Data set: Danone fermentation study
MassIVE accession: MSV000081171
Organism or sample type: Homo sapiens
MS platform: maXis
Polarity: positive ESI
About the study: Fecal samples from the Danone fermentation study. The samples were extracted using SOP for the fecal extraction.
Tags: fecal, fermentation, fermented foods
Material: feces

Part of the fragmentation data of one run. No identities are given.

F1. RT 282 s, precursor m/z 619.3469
148.0732(109)
180.1020(77)
189.1166(38)
201.1564(38)
202.0839(336)
203.0866(122)
301.1661(40)
305.1865(41)
313.1519(42)
315.1685(698)
316.1708(89)
325.1455(57)
327.1687(197)
328.1786(54)
337.1006(40)
349.1221(40)
373.1621(61)
395.2260(41)
413.2434(93)
414.2423(48)
431.2464(90)
467.2417(41)
493.2039(86)
511.1986(92)
529.2159(55)
555.3200(47)
617.3410(109)
619.3475(999)

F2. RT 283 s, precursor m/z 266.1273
89.0210(474)
113.0537(212)
123.0862(207)
126.0083(290)
140.0026(539)
154.0027(359)
158.1100(230)
163.0053(511)
163.0720(350)
168.0250(230)
173.0758(516)
181.0054(285)
182.0357(667)
190.9844(198)
191.0375(599)
195.0525(161)
200.0430(170)
201.0476(235)
202.0394(203)
205.0283(161)
210.0666(999)
215.0223(216)
219.0690(608)
220.0688(309)
223.0509(189)
237.0688(410)
238.1012(566)
247.0487(180)

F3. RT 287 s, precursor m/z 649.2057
105.0306(12)
109.0237(11)
147.1111(17)
149.0591(29)
159.1188(14)
181.1010(18)
213.0497(12)
246.1594(13)
261.1113(25)
280.1714(16)
287.1647(30)
335.0878(321)
335.1773(13)
336.0919(60)
336.2241(12)
337.1047(999)
337.1807(19)
337.2359(20)
338.1082(122)
338.2352(14)
339.1082(25)
366.1384(13)
413.2924(12)
432.7228(19)
472.2079(12)
630.2623(13)
647.3176(16)
647.4099(18)

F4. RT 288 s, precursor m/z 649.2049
145.1080(17)
147.0791(18)
149.0549(25)
185.1288(15)
213.1135(16)
227.1426(39)
261.0664(21)
261.1019(17)
283.1627(17)
333.1511(18)
333.2018(15)
335.0885(253)
335.1771(18)
335.2222(54)
336.0391(16)
336.1011(44)
336.2270(22)
337.1045(999)
337.2411(38)
338.1078(180)
361.1443(17)
453.2524(17)
490.2523(15)
528.3024(16)
583.8090(14)
626.3401(17)
647.2571(17)
647.4289(18)

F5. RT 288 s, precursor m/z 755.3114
121.0620(15)
143.0690(15)
145.1040(16)
180.0906(18)
189.1311(16)
195.1154(55)
211.1071(18)
254.1600(26)
297.2064(15)
303.1661(20)
313.1857(24)
337.1040(23)
361.2269(20)
374.2046(16)
395.1800(28)
413.2612(15)
455.1996(25)
515.2184(23)
575.2509(20)
576.2440(18)
635.2668(122)
636.2656(41)
637.2814(17)
695.2864(186)
696.2853(31)
697.2854(21)
752.4597(15)
755.3109(999)

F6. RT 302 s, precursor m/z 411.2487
105.0347(133)
111.8552(91)
118.0763(91)
121.1022(89)
129.0804(77)
150.1326(75)
171.1151(206)
186.0974(80)
189.1052(69)
199.1595(93)
215.1367(71)
251.1502(75)
272.1818(75)
273.9576(77)
290.1066(71)
308.2495(77)
320.1509(73)
328.2170(80)
339.2226(104)
343.2005(71)
349.2367(82)
355.2825(75)
361.3199(71)
374.2732(106)
395.3011(204)
409.2524(137)
409.3048(71)
411.2522(999)

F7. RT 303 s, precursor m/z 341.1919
81.0652(43)
83.0856(50)
105.0313(264)
137.0915(52)
137.1298(52)
149.0949(50)
163.0753(999)
164.0771(113)
173.1223(73)
181.0630(47)
188.0928(48)
197.1261(58)
198.0181(115)
239.1251(54)
241.0746(69)
243.0609(47)
255.1301(50)
279.2025(60)
280.1516(48)
282.2413(56)
285.1355(69)
293.1430(73)
294.2042(47)
301.1286(45)
339.1137(115)
339.1704(91)
339.2657(82)
341.1907(645)

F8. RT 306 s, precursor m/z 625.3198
131.0474(25)
157.1003(26)
171.1042(32)
199.1101(26)
211.0986(50)
219.0943(29)
228.1272(45)
264.1363(26)
282.8214(31)
301.1565(33)
307.1925(36)
335.1773(28)
337.1061(31)
349.2118(42)
376.2106(35)
381.1298(83)
382.1354(41)
437.2132(242)
438.2070(42)
480.2869(27)
565.2506(33)
622.0267(115)
622.2692(28)
622.6582(26)
623.0369(29)
623.3619(39)
623.4171(30)
625.3215(999)

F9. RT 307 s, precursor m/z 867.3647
115.0514(33)
131.0862(40)
143.0828(94)
155.0838(34)
168.0905(37)
180.0978(42)
233.1375(29)
289.1639(28)
305.1881(34)
363.1693(33)
365.2048(42)
371.2186(40)
410.2422(30)
447.2242(29)
453.1813(49)
567.2556(98)
568.2620(35)
627.2773(47)
628.2943(31)
666.2477(38)
693.3782(41)
747.3140(105)
748.3238(30)
807.3457(217)
809.3485(48)
865.4477(35)
865.5256(40)
867.3651(999)

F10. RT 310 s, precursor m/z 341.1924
101.0579(29)
105.0321(183)
121.0903(27)
158.0526(33)
160.0712(34)
161.0511(26)
163.0752(414)
164.0779(38)
180.1537(31)
186.2193(26)
202.2174(41)
214.9972(26)
229.0757(29)
236.1172(29)
243.1796(33)
244.0698(27)
251.0774(28)
254.0923(32)
269.1342(34)
285.1230(57)
294.1621(26)
304.1704(27)
311.1471(28)
324.2807(26)
337.2332(30)
339.1113(116)
339.2945(37)
341.1939(999)

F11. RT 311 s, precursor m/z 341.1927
98.9753(24)
99.0795(23)
100.0864(20)
105.0315(80)
118.0926(25)
123.0405(20)
136.9331(21)
143.0407(22)
163.0765(386)
164.0825(28)
181.0471(22)
186.2209(37)
191.1390(21)
238.0507(26)
266.1039(29)
273.0674(24)
278.8541(23)
285.1313(30)
286.1360(36)
287.1069(23)
291.1238(26)
291.1718(24)
324.2871(31)
328.6518(31)
339.1083(78)
339.1762(38)
339.2487(32)
341.1932(999)

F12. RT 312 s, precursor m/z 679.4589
168.1428(16)
297.0454(13)
303.1266(20)
313.2035(18)
335.2197(35)
335.2565(13)
336.1285(14)
337.0662(13)
337.1039(205)
338.1057(25)
363.1133(33)
363.1379(22)
364.0999(13)
365.0664(16)
365.1356(474)
366.1386(121)
367.1394(34)
367.2037(27)
369.1976(21)
481.2602(13)
560.7117(14)
576.3716(16)
676.3712(13)
676.5214(18)
677.2696(17)
677.3430(18)
677.4323(22)
679.4617(999)

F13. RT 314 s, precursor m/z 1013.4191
145.0976(54)
147.0811(37)
171.0779(45)
191.0836(46)
195.1149(81)
231.1132(38)
331.2013(41)
335.1879(38)
391.2332(65)
475.2608(43)
500.7095(38)
528.6945(38)
536.3388(43)
559.2836(39)
594.2756(48)
653.3260(45)
713.3287(49)
773.3533(40)
792.4361(41)
833.3702(91)
892.5454(37)
893.3799(107)
894.3834(47)
953.4011(194)
954.4101(171)
955.3886(39)
1009.5660(47)
1013.4213(999)

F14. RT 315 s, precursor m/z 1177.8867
175.1471(11)
189.1639(11)
195.1378(19)
215.1789(24)
221.1534(16)
229.1950(13)
243.2107(18)
247.1691(15)
261.1851(13)
275.1998(14)
321.2578(18)
339.2673(64)
340.2714(14)
357.2786(999)
358.2819(262)
359.2850(33)
375.2886(128)
376.2921(34)
393.2997(11)
767.5818(18)
785.5926(417)
786.5960(218)
787.6005(58)
788.6038(11)

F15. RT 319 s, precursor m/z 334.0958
105.0321(128)
149.0587(999)
150.0626(140)
179.0014(26)
197.0110(35)
215.0234(33)
334.0959(265)

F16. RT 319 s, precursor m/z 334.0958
105.0319(130)
149.0588(999)
150.0620(121)
178.9992(14)
197.0116(37)
215.0223(34)
285.0634(17)
334.0954(202)

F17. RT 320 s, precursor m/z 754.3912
149.0595(227)
150.0627(25)
216.0624(10)
268.2629(42)
269.2628(13)
299.2573(581)
300.2615(103)
301.2657(19)
315.1180(25)
334.1021(13)
337.1011(59)
379.2269(35)
422.2683(99)
423.2715(21)
440.1731(11)
440.2769(999)
441.2077(123)
441.2796(223)
442.2103(29)
442.2785(28)

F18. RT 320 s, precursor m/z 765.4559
105.0314(13)
149.0587(999)
150.0631(84)
185.1278(13)
280.2666(12)
285.1854(12)
299.2534(22)
311.2581(137)
315.1223(162)
316.1248(48)
355.2151(12)
373.2305(22)
395.2958(45)
397.3099(121)
398.3106(40)
413.3023(65)
415.3197(95)
416.3242(26)
434.2621(23)
440.2782(37)
449.2783(27)
451.0434(26)
452.0482(19)
452.2758(184)
453.2823(58)
469.0542(30)
669.3383(18)
762.3436(14)

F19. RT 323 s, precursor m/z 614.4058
211.2028(18)
227.1256(12)
252.2692(61)
264.2682(54)
265.2683(13)
282.2793(999)
283.2827(181)
284.2837(18)
300.2360(17)
300.2891(622)
301.2929(113)
302.2966(12)
369.2285(14)
370.2307(11)
425.2583(10)

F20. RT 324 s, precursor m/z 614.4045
93.0690(10)
149.0571(11)
171.0991(17)
214.1059(20)
217.0748(13)
219.1412(13)
227.1259(21)
246.1252(11)
252.2689(55)
253.2722(23)
264.2673(43)
265.2630(17)
282.2784(999)
283.2834(180)
299.2263(16)
300.2897(668)
301.2930(125)
302.2964(16)
334.0854(14)
337.1043(25)
387.2381(20)
438.7113(11)
453.2394(10)
460.2319(10)
593.3221(12)
611.3324(12)
611.3795(12)

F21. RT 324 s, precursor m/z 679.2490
93.0364(15)
122.0597(11)
149.0597(15)
151.0360(15)
178.0306(13)
184.8824(12)
260.1949(14)
299.1034(12)
322.1397(18)
334.0998(19)
337.1040(523)
338.1118(157)
362.2320(14)
362.2745(12)
363.1220(69)
364.1342(14)
365.1334(999)
366.1373(234)
367.1033(14)
367.1447(23)
369.1901(13)
373.6902(12)
464.1659(13)
576.6203(13)
655.0201(13)
676.3515(12)
676.8983(13)
677.4437(60)

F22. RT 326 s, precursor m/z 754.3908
105.0322(10)
141.0515(11)
149.0581(19)
155.0149(21)
168.1067(12)
181.1559(12)
216.0619(26)
225.2207(16)
268.2621(64)
269.2683(11)
295.7339(13)
299.2574(500)
300.2610(104)
301.2634(11)
337.0968(13)
379.2238(40)
422.2678(92)
423.2701(27)
437.1986(11)
440.2065(14)
440.2752(999)
441.1994(15)
441.2797(211)
442.2185(10)
442.2787(64)
569.2803(10)
751.4756(23)
751.5153(12)

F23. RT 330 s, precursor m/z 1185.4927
173.0319(16)
179.0839(18)
193.1019(16)
207.1205(20)
325.1919(14)
401.2465(16)
443.2608(20)
480.3651(18)
503.2794(21)
563.2936(16)
765.3351(18)
825.3633(18)
826.3649(17)
885.3959(49)
886.4042(18)
945.4138(21)
946.4067(29)
1005.4301(69)
1006.4247(19)
1006.4520(26)
1065.4521(93)
1066.4615(27)
1067.4650(23)
1125.4667(116)
1126.4769(46)
1156.8333(19)
1181.5305(18)
1185.4996(999)

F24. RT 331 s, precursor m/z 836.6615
201.0663(18)
227.1318(19)
228.0518(15)
229.0645(28)
257.0608(17)
273.0533(33)
329.0434(72)
330.0457(20)
365.1501(14)
383.9621(28)
427.9379(14)
428.9629(15)
455.9531(14)
509.8665(42)
510.8648(23)
519.3094(14)
521.2206(16)
526.8693(36)
529.9724(16)
537.8481(25)
582.8519(563)
583.8607(76)
584.8541(16)
681.7588(37)
709.7623(25)
710.7612(19)
724.7393(16)
836.6618(999)

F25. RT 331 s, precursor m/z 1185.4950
163.0757(18)
181.0994(39)
243.1849(17)
411.9930(17)
443.2475(20)
503.2816(44)
563.3068(32)
623.3152(31)
705.3245(40)
765.3256(44)
825.3611(31)
826.3792(19)
885.3834(36)
886.3892(17)
945.4313(34)
946.4152(33)
948.4158(19)
1005.4446(54)
1006.4274(47)
1065.4601(97)
1066.4542(73)
1125.4834(190)
1126.4788(84)
1127.4849(22)
1181.5338(32)
1182.5463(17)
1183.4742(22)
1185.4945(999)

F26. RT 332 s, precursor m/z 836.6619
189.0693(27)
230.0641(24)
245.0615(23)
273.0485(19)
285.0522(40)
289.1685(18)
301.0461(25)
302.3073(17)
329.0439(196)
330.0464(38)
331.0442(17)
343.3411(17)
383.9784(29)
427.9522(38)
428.9628(55)
509.8602(69)
538.8600(18)
554.8505(17)
582.8534(532)
583.8565(108)
584.8489(28)
638.3546(21)
681.7548(35)
709.7515(78)
738.3053(19)
834.3773(17)
834.4695(23)
836.6625(999)

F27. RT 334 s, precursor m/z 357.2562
93.0704(23)
97.0254(11)
107.0813(14)
122.0687(12)
127.0658(12)
161.1342(22)
163.0752(89)
169.0990(12)
177.0923(21)
179.0333(126)
181.0364(11)
181.1272(12)
194.9910(13)
213.1586(12)
231.1467(14)
236.0775(12)
239.0096(21)
242.1550(13)
244.0991(12)
281.1491(12)
299.1029(21)
337.2755(11)
338.6878(14)
339.2287(12)
351.2643(12)
355.2509(20)
355.2938(57)
357.2615(999)

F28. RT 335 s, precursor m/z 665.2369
149.0599(17)
337.1039(554)
338.1048(86)
339.1123(20)
351.1199(999)
352.1237(218)
353.0880(11)
353.1229(26)
663.4379(19)

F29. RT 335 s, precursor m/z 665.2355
133.0851(10)
337.1051(514)
338.0677(13)
338.1073(116)
339.1091(15)
349.1976(13)
351.1200(999)
352.1226(209)
353.1246(48)
663.4048(10)
663.4467(13)

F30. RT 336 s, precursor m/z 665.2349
133.0844(11)
335.1259(29)
337.1050(716)
338.1083(108)
351.1201(999)
352.1240(225)
353.1243(25)
663.4378(18)

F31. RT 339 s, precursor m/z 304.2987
91.0538(172)
92.0546(22)
105.0680(21)
109.0982(16)
123.1105(20)
136.8456(33)
145.0496(17)
150.1336(19)
163.9421(23)
180.9338(16)
186.0070(16)
212.2357(140)
213.1107(18)
213.2217(26)
213.2401(19)
215.0177(23)
245.2216(20)
246.9946(20)
249.1089(21)
254.2610(18)
256.2722(24)
257.1134(20)
263.1013(18)
284.0874(16)
284.3042(38)
285.2910(15)
302.3165(16)
304.3002(999)

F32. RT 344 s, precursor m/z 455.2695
98.9828(19)
142.0264(10)
155.0091(85)
173.0205(47)
198.0523(22)
216.0633(56)
229.0465(53)
282.2794(80)
283.2763(19)
313.2739(999)
314.2758(215)
315.2776(24)
381.2428(11)
393.2406(82)
394.2400(12)
436.2817(208)
437.2861(53)
438.2842(12)

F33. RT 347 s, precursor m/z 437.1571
84.0754(63)
95.0877(87)
99.0747(68)
115.0506(63)
133.0665(80)
133.1044(89)
140.1245(63)
145.1034(57)
160.1213(85)
161.1357(70)
165.0889(171)
169.1033(57)
173.0830(85)
204.1304(57)
205.1269(68)
247.1395(65)
283.2017(63)
287.1650(57)
354.7135(63)
389.2015(59)
398.3133(160)
416.3365(72)
420.2160(70)
427.2215(70)
435.2103(163)
435.3051(201)
435.3453(97)
437.1583(999)

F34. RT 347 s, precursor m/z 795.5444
133.0870(17)
184.0755(17)
211.0992(19)
229.1451(17)
233.1525(20)
260.9658(17)
288.1992(16)
313.2682(22)
329.2038(24)
337.0869(17)
364.3059(17)
431.1883(21)
436.2840(23)
437.2427(23)
443.7349(21)
479.0842(17)
491.1654(17)
647.9079(17)
683.0603(16)
774.4821(18)
783.9949(18)
791.4654(20)
792.4608(47)
792.5284(29)
792.9850(33)
793.4870(42)
793.5954(27)
795.5456(999)

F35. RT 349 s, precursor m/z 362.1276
105.0323(232)
106.0350(22)
163.0749(999)
164.0779(147)
165.0797(17)
179.0007(11)
197.0104(33)
215.0229(29)
362.1266(173)

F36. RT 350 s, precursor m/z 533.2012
105.0325(127)
160.9894(12)
163.0757(182)
164.0771(16)
179.0010(21)
197.0118(30)
215.0207(32)
362.1280(999)
363.1300(126)
364.1265(29)
399.1118(21)
503.1386(221)
504.1413(56)
505.1350(10)
521.1496(22)
522.1547(10)
531.3665(13)

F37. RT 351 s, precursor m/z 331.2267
81.0679(54)
105.0341(68)
115.0560(43)
133.1002(130)
145.1003(46)
149.0596(981)
150.0611(51)
155.9919(49)
165.0865(48)
173.0950(44)
193.1214(259)
194.1256(42)
197.1301(43)
201.0920(126)
207.1340(57)
215.1105(75)
219.1392(55)
221.1510(44)
231.1312(55)
243.1374(82)
245.1530(53)
257.1551(65)
271.1708(73)
277.2141(44)
295.2061(122)
313.2166(999)
314.2189(174)
331.2284(506)

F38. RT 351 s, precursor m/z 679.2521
335.2157(10)
337.1042(999)
338.1081(175)
339.1096(22)
365.1357(585)
366.1378(119)
367.1393(15)
676.4010(49)
676.9033(63)
677.4089(30)

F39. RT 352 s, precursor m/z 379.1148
105.0325(233)
106.0365(24)
138.0903(11)
151.0734(14)
161.0159(16)
163.0754(999)
164.0795(109)
225.1344(11)
227.1185(10)
235.1002(14)
300.2022(14)
348.1856(12)
359.3068(15)
360.1892(14)
377.2631(19)
379.1164(775)

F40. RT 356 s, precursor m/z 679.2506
161.1340(14)
163.0721(17)
164.0766(11)
335.2139(23)
337.1049(491)
338.1071(102)
339.1007(14)
355.2124(11)
365.1354(999)
366.1387(243)
367.1454(34)
676.4140(32)
676.9095(24)
677.4463(20)

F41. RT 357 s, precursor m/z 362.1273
105.0320(224)
106.0349(14)
163.0746(999)
164.0779(149)
197.0101(20)
215.0216(21)
301.1118(26)
362.1277(93)

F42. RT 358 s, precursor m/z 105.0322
77.0367(119)
95.0479(101)
96.0512(8)
105.0326(999)

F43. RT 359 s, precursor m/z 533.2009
105.0322(151)
106.0358(12)
149.0589(38)
160.9912(23)
163.0747(272)
164.0774(16)
179.0010(37)
197.0110(54)
215.0220(49)
301.1085(59)
341.0697(12)
351.1440(13)
362.1276(999)
363.1309(131)
364.1237(15)
381.1009(31)
399.1108(114)
400.1150(30)
503.1376(183)
504.1405(52)
505.1401(13)
521.1488(53)
522.1519(16)

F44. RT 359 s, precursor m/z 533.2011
105.0322(127)
106.0365(11)
149.0590(47)
160.9899(19)
163.0748(237)
164.0777(32)
179.0020(27)
197.0121(37)
215.0221(38)
301.1086(44)
351.1443(16)
362.1281(999)
363.1310(117)
364.1234(20)
381.1008(32)
399.1119(83)
400.1131(17)
503.1390(129)
504.1380(45)
521.1483(36)

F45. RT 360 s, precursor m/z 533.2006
105.0325(137)
106.0355(12)
149.0585(61)
160.9898(20)
163.0746(277)
164.0780(38)
179.0008(31)
193.0864(10)
197.0124(48)
215.0212(37)
295.0846(11)
301.1086(32)
319.0511(12)
351.1433(22)
362.1279(999)
363.1305(105)
364.1272(21)
381.1019(25)
399.1113(95)
400.1132(27)
503.1385(159)
504.1410(58)
505.1459(12)
521.1500(41)
522.1536(16)

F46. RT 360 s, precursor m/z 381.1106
105.0332(79)
138.0706(89)
146.1046(101)
149.1352(67)
151.0721(67)
158.1055(86)
191.1421(73)
195.1160(92)
219.1196(82)
221.2199(60)
225.0532(70)
241.1578(70)
244.0239(98)
257.0528(60)
279.2802(67)
303.0589(89)
311.0543(63)
315.3098(76)
323.1577(73)
328.0299(124)
355.2069(60)
359.6604(86)
362.2844(95)
369.2057(70)
379.1464(133)
379.1882(86)
379.3343(79)
381.1115(999)

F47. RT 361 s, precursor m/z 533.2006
105.0323(96)
149.0601(14)
160.9891(15)
163.0746(175)
164.0782(18)
179.0005(28)
197.0118(38)
215.0240(35)
301.1088(50)
319.0468(17)
362.1275(999)
363.1303(115)
364.1271(23)
381.1004(21)
399.1100(81)
400.1143(22)
503.1385(149)
504.1401(45)
521.1490(42)
522.1533(13)

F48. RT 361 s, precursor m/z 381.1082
91.0529(71)
109.1052(48)
119.0925(59)
127.1109(79)
135.1194(64)
159.1279(87)
163.0789(155)
189.1281(64)
191.1746(54)
197.0630(64)
211.9809(56)
217.1924(61)
220.1121(79)
221.0843(64)
251.1156(64)
264.2665(115)
277.2200(99)
279.1228(59)
292.2707(59)
307.2865(56)
310.0546(59)
323.1818(54)
364.0194(64)
364.2867(51)
365.3264(79)
379.2149(87)
379.2667(59)
381.1089(999)

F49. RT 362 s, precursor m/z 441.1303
85.0262(30)
101.0693(232)
105.0333(149)
131.0803(17)
137.1265(20)
145.1024(15)
147.1139(30)
149.0920(22)
150.9849(14)
151.1080(16)
161.1315(22)
163.0746(999)
164.0785(137)
165.0907(29)
173.0939(15)
175.1460(16)
186.1091(14)
203.1094(20)
221.1201(53)
261.1596(14)
271.1485(17)
311.0562(24)
343.1464(38)
343.2110(17)
363.3194(15)
385.3255(21)
423.3679(15)
438.2938(31)

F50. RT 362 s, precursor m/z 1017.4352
89.0589(24)
163.0761(56)
271.0144(20)
294.9775(29)
357.0333(23)
365.1351(37)
369.1635(22)
375.0428(71)
376.0462(20)
399.1071(19)
479.0670(39)
497.0803(65)
553.2501(73)
555.2642(22)
675.2882(999)
676.2884(389)
677.2906(125)
678.2820(21)
679.3563(23)
693.3032(56)
694.2963(41)
859.5019(26)
1013.6079(190)
1014.1072(201)
1014.6168(83)
1015.1060(49)
1015.6136(30)
1017.4373(86)

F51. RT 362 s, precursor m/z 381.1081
83.0857(121)
94.9028(51)
105.0321(123)
106.0457(51)
109.0978(70)
121.0550(51)
123.1150(77)
135.0740(74)
141.0786(91)
147.1163(84)
159.1138(58)
163.0713(56)
167.1050(105)
203.1797(53)
213.0596(53)
228.1809(63)
252.2610(63)
253.0682(60)
264.2719(123)
266.1733(49)
283.1357(63)
316.0163(49)
323.2011(91)
333.2887(63)
334.0200(58)
357.0514(49)
365.2326(70)
381.1094(999)
